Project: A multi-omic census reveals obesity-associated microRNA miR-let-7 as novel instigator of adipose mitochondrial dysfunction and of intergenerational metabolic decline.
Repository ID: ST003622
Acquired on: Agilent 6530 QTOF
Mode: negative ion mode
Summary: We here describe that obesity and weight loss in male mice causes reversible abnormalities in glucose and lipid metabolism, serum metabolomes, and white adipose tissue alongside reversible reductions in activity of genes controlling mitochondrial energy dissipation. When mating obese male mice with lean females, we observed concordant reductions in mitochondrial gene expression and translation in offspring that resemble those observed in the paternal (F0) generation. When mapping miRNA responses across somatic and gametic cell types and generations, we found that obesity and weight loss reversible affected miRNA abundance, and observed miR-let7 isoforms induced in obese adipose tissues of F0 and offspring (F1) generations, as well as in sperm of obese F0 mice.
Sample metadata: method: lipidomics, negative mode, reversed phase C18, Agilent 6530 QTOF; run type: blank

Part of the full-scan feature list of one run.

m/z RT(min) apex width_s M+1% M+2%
793.017 12.24 1.1e3 3 - -
381.226 12.24 1.1e3 5 - -
169.069 12.24 9.8e2 4 - -
947.017 12.24 9.6e2 10 - -
373.203 12.24 9.3e2 2 - -
197.966 12.25 1.7e3 70 - -
142.120 12.25 1.5e3 27 - -
363.138 12.25 1.2e3 15 - -
203.105 12.25 1.2e3 6 - -
102.935 12.25 1.1e3 6 - -
96.972 12.25 1.0e3 28 - -
890.970 12.25 9.9e2 5 - -
303.004 12.25 1.5e3 47 - -
181.067 12.25 1.3e3 5 - -
325.185 12.25 1.2e3 9 - -
269.246 12.25 1.2e3 5 - -
547.013 12.25 1.0e3 4 - -
170.010 12.25 9.9e2 9 - -
997.016 12.25 9.6e2 6 - -
203.034 12.26 1.6e3 5 - -
415.306 12.26 1.2e3 9 - -
297.247 12.26 1.2e3 17 - -
401.133 12.26 1.1e3 10 - -
921.027 12.26 1.1e3 53 - -
445.989 12.26 1.1e3 6 - -
421.162 12.27 1.4e3 17 - -
486.990 12.27 1.1e3 3 - -
353.214 12.27 1.1e3 4 - -
401.137 12.27 9.8e2 4 - -
909.006 12.27 9.6e2 25 - -
203.101 12.27 9.4e2 5 - -
594.986 12.28 1.1e3 9 - -
404.997 12.28 9.5e2 41 - -
939.001 12.28 9.2e2 14 - -
363.251 12.29 1.1e3 27 - -
656.890 12.29 1.0e3 6 - -
219.010 12.30 1.3e3 11 - -
941.017 12.30 9.6e2 8 - -
155.032 12.30 1.7e3 10 - -
745.022 12.30 1.5e3 22 - -
482.157 12.30 1.2e3 8 - -
384.177 12.30 1.0e3 27 - -
169.066 12.30 1.0e3 2 - -
739.018 12.30 9.8e2 26 - -
711.017 12.31 1.5e3 55 - -
483.142 12.31 9.9e2 5 - -
704.012 12.31 9.9e2 22 - -
385.003 12.31 9.8e2 7 - -
827.015 12.31 9.7e2 7 - -
529.013 12.32 1.7e3 7 - -
203.030 12.32 1.5e3 3 - -
221.003 12.32 1.4e3 8 - -
337.234 12.32 1.3e3 10 - -
382.135 12.32 1.2e3 24 - -
102.938 12.32 1.2e3 4 - -
520.909 12.32 1.2e3 4 - -
373.202 12.32 1.0e3 4 - -
182.994 12.32 9.8e2 3 - -
1094.986 12.32 9.6e2 40 - -
480.982 12.32 9.6e2 13 - -
226.987 12.32 9.5e2 6 - -
423.130 12.33 1.3e3 13 - -
241.095 12.33 1.1e3 15 - -
629.019 12.34 1.4e3 31 - -
422.994 12.34 1.2e3 5 - -
454.117 12.34 9.5e2 4 - -
486.998 12.35 1.2e3 7 - -
657.020 12.35 1.1e3 22 - -
489.292 12.35 1.0e3 18 - -
454.122 12.35 1.3e3 11 - -
793.017 12.35 1.1e3 6 - -
482.154 12.36 1.4e3 8 - -
359.190 12.36 1.3e3 30 - -
1031.007 12.36 1.2e3 28 - -
269.243 12.36 1.2e3 4 - -
403.122 12.36 1.0e3 23 - -
627.220 12.37 1.0e3 11 - -
921.023 12.38 1.2e3 9 - -
881.017 12.38 1.0e3 6 - -
157.089 12.38 9.3e2 5 - -
356.969 12.39 1.7e3 43 - -
238.999 12.39 1.3e3 3 - -
373.207 12.39 1.1e3 3 - -
309.180 12.40 1.6e3 17 - -
775.014 12.40 1.2e3 7 - -
274.965 12.40 1.2e3 19 - -
203.105 12.40 1.1e3 23 - -
656.884 12.40 1.0e3 5 - -
156.031 12.40 9.7e2 18 - -
102.935 12.40 9.3e2 4 - -
284.270 12.40 1.2e3 31 - -
169.069 12.40 1.1e3 8 - -
1125.033 12.40 1.0e3 13 - -
171.137 12.40 9.7e2 3 - -
139.010 12.41 1.2e3 4 - -
341.110 12.42 1.7e3 4 - -
1079.005 12.42 1.3e3 28 - -
401.129 12.42 1.2e3 7 - -
441.254 12.42 1.1e3 8 - -
940.996 12.42 9.9e2 3 - -
